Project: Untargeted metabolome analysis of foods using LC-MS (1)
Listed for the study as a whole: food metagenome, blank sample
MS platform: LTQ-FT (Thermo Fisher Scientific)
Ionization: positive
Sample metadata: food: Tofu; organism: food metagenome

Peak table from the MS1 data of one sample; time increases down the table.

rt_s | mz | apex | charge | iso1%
3785 | 483.721 | 2.2e4 | - | -
3785 | 479.847 | 2.1e4 | - | -
3785 | 613.689 | 2.1e4 | - | -
3787 | 613.846 | 6.5e4 | - | -
3787 | 964.822 | 5.4e4 | - | -
3787 | 612.643 | 5.0e4 | - | -
3787 | 962.239 | 4.6e4 | - | -
3787 | 967.418 | 4.6e4 | - | -
3787 | 552.461 | 4.4e4 | - | -
3787 | 517.714 | 4.3e4 | - | -
3787 | 868.712 | 4.2e4 | 3 | 149
3787 | 394.618 | 4.1e4 | - | -
3787 | 959.670 | 4.1e4 | - | -
3787 | 677.021 | 3.9e4 | - | -
3787 | 424.975 | 3.5e4 | - | -
3787 | 519.210 | 3.2e4 | 1 | 36
3787 | 1051.583 | 3.1e4 | - | -
3787 | 1276.967 | 3.0e4 | - | -
3787 | 563.833 | 2.8e4 | - | -
3787 | 460.389 | 2.7e4 | - | -
3787 | 863.387 | 2.7e4 | 3 | 191
3787 | 481.132 | 2.5e4 | - | -
3787 | 502.240 | 2.3e4 | - | -
3787 | 518.835 | 2.2e4 | - | -
3787 | 1276.324 | 2.1e4 | - | -
3789 | 1284.083 | 3.6e4 | 2 | 86
3789 | 814.405 | 2.4e4 | - | -
3789 | 615.792 | 2.2e4 | - | -
3792 | 789.225 | 4.5e4 | - | -
3792 | 657.278 | 3.0e4 | 2 | 82
3794 | 690.575 | 6.4e4 | - | -
3794 | 1275.958 | 4.4e4 | - | -
3794 | 613.852 | 3.7e4 | - | -
3794 | 552.468 | 2.6e4 | - | -
3802 | 687.323 | 2.6e4 | 2 | 63
3814 | 927.497 | 4.5e4 | 1 | 52
3816 | 944.532 | 3.3e4 | 1 | 27
3820 | 1031.509 | 7.9e4 | 1 | 50
3820 | 681.305 | 7.1e4 | 2 | 78
3820 | 1361.606 | 6.6e4 | 1 | 84
